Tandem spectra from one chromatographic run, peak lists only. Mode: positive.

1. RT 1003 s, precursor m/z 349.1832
mz: 185.0632,143.0526,186.0663,187.0578,144.0560
Height: 999,143,110,41,11

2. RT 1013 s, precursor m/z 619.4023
mz: 619.4025,419.2250
Height: 999,22

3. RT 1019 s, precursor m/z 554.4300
mz: 227.2006,228.2039,89.0603,133.0861,552.3591,229.2065
Height: 999,176,96,41,23,14

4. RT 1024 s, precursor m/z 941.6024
mz: 941.6017,741.4247,742.4306,113.0600,92.0386,89.0604
Height: 999,23,15,8,6,6

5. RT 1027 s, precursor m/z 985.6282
mz: 985.6279,785.4512,201.0916,495.2599,156.0549,786.4539,898.5831,113.0603,317.1529,366.1481
Height: 999,19,19,15,7,7,7,6,6,5

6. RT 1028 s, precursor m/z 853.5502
mz: 853.5492,653.3715,654.3745,92.0376
Height: 999,34,12,7

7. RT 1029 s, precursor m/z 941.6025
mz: 941.6017,741.4243,742.4242
Height: 999,33,10

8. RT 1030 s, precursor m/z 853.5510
mz: 853.5490,653.3725,654.3752
Height: 999,30,13

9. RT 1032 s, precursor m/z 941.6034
mz: 941.6016,741.4211,227.2007,228.2043,113.0603,92.0451
Height: 999,27,11,9,5,5

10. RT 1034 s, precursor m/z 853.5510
mz: 853.5490,653.3698,227.2004,228.2036,654.3771,229.2062,103.0757,89.0604
Height: 999,28,28,18,7,7,6,6

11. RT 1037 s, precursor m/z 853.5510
mz: 853.5490,653.3707,654.3751,227.2009
Height: 999,29,8,6

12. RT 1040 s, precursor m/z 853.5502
mz: 853.5489,653.3716,654.3726
Height: 999,43,13

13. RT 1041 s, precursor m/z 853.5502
mz: 853.5491,653.3727,227.2005,228.2039,654.3741,103.0758,229.2076
Height: 999,29,23,19,9,6,5

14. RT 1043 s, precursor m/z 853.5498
mz: 853.5489,653.3704,654.3735,227.2004
Height: 999,32,10,5

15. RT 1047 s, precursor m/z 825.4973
mz: 825.4923,89.0602,766.4914,113.0598,765.4898,457.2764,325.8338,71.9544,59.0499,198.2438,100.8918,87.0451
Height: 999,49,48,47,37,32,29,28,26,26,25,24

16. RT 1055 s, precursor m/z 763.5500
mz: 227.2005,228.2038,229.2065,565.3209,147.1015,133.0861
Height: 999,610,78,33,29,13

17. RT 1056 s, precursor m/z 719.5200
mz: 227.2005,228.2038,103.0758,229.2064,104.0791,147.1014,521.2911,133.0861
Height: 999,674,165,82,29,27,25,14

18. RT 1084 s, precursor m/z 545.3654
mz: 545.3659,345.1880
Height: 999,21

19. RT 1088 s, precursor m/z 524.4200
mz: 227.2005,364.2006,228.2038,396.1905,103.0759,365.2046,201.0887,229.2061,89.0603,397.1934,413.1740
Height: 999,178,167,68,61,45,39,16,13,13,12

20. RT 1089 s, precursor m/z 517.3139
mz: 517.3107,238.1407,74.0975,89.0604,515.3107,322.3436,99.9630,63.0811,51.9949,56.9169
Height: 999,70,56,54,53,46,44,43,37,34

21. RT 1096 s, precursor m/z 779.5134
mz: 779.5103,551.3054,59.0499,256.2351,255.2316,89.0603,104.1074
Height: 999,25,18,12,11,9,9

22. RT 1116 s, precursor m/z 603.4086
mz: 603.4076,375.1988
Height: 999,20

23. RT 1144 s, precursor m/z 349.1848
mz: 185.0633,89.0604,349.1832,143.0527,151.0966,186.0665,187.0578,133.0862,107.0709,57.0707,90.0637,144.0561,311.2570,152.1004
Height: 999,344,174,151,123,115,50,39,25,14,13,13,13,10

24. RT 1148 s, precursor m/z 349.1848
mz: 185.0632,143.0526,349.1831,186.0664,89.0603,187.0577,151.0966,144.0563,57.0706
Height: 999,142,126,110,94,41,38,12,10

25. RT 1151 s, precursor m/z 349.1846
mz: 185.0633,143.0527,349.1832,186.0664,187.0580,89.0603
Height: 999,150,150,113,52,25

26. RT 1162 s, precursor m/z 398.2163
mz: 398.2149,357.2035,245.0784,74.0972,358.2068,171.0055,246.0820,359.2090,57.0707,90.0557,71.0864,69.0708,73.0287,89.0598,109.1010,123.1164,85.1012,83.0856
Height: 999,531,368,361,138,70,49,18,17,17,16,15,13,13,13,12,11,11

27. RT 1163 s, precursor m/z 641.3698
mz: 319.1668,320.1705,368.1412,183.0815,367.1339,317.1548,480.2664,529.2407,184.0890,321.1743,369.1456,481.2703,465.2436,141.0349,59.0500,530.2437,156.0545,74.0971
Height: 999,267,137,135,79,68,60,59,39,34,32,30,29,22,21,21,19,18

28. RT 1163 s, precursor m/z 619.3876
mz: 239.1066,240.1100,135.0807,281.1535,295.1694,134.0727,133.0650,211.1119,57.0707,95.0499,179.1069,296.1738,73.0292,59.0499,151.0756,241.1234,282.1558,74.0971
Height: 999,175,161,133,87,82,58,56,52,35,34,29,26,26,26,24,23,21

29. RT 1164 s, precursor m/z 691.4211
mz: 74.0972,357.2037,239.1067,245.0786,358.2071,135.0808,295.1690,236.1491,281.1528,240.1098,171.0053,246.0818,134.0727,75.1006,57.0707,453.2976,359.2107,179.1066
Height: 999,961,639,434,236,135,105,80,77,73,65,53,39,32,29,29,29,26

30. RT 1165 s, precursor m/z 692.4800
mz: 357.2033,239.1066,358.2067,245.0784,295.1691,135.0806,690.5345,240.1102,453.2995,281.1527,379.2621,296.1747,134.0728,359.2101,430.2779,236.1493,171.0048,279.1782
Height: 999,592,261,240,180,148,124,93,88,63,61,60,44,42,42,37,35,34

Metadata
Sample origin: Theonella swinhoei
Acquired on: Q Exactive
Study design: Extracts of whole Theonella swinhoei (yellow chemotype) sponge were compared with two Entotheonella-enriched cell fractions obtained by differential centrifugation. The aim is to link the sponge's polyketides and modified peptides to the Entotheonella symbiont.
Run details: strain: yellow chemotype
Data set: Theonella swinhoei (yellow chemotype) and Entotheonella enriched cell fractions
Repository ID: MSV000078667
